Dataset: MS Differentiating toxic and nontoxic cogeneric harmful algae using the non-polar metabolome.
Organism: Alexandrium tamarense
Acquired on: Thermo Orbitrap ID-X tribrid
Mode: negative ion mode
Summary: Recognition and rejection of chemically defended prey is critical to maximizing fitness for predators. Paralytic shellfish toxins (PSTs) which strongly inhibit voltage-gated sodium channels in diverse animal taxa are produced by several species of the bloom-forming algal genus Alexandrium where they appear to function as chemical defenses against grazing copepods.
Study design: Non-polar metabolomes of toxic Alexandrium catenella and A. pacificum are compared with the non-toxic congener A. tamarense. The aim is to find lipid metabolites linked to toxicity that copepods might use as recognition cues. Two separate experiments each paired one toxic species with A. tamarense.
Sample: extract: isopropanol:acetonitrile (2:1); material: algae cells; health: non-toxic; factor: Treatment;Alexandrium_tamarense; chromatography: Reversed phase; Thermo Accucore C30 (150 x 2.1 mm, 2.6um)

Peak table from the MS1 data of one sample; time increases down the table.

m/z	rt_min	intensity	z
173.436	5.41	3.3e5	-
1741.102	5.41	2.9e5	-
159.975	5.41	1.9e5	-
1883.064	5.41	1.8e5	-
775.512	5.41	1.4e5	-
924.503	5.41	1.3e5	-
804.583	5.41	1.2e5	-
565.011	5.41	9.7e4	-
1355.008	5.42	2.8e5	1
843.489	5.42	2.6e5	1
1608.033	5.42	1.8e5	1
986.541	5.42	1.7e5	-
1666.962	5.42	1.5e5	-
897.662	5.42	1.3e5	-
601.029	5.42	1.2e5	-
678.476	5.42	1.2e5	-
746.502	5.42	1.1e5	-
168.836	5.42	1.0e5	-
978.170	5.42	9.7e4	-
1848.047	5.43	4.0e5	1
173.435	5.43	2.5e5	-
986.513	5.43	2.5e5	1
1013.514	5.43	2.2e5	1
1908.064	5.43	1.3e5	1
719.483	5.43	1.1e5	-
979.188	5.43	8.8e4	-
1398.277	5.43	8.2e4	-
869.561	5.44	5.5e5	1
1893.072	5.44	3.7e5	-
915.552	5.44	2.9e5	1
1275.890	5.44	1.9e5	1
1728.104	5.44	1.7e5	-
960.988	5.44	1.4e5	-
1870.054	5.44	1.3e5	1
999.534	5.45	2.0e5	1
923.508	5.45	1.9e5	1
1041.581	5.45	1.9e5	1
1892.071	5.45	1.5e5	-
170.833	5.45	1.3e5	-
993.512	5.45	1.2e5	-
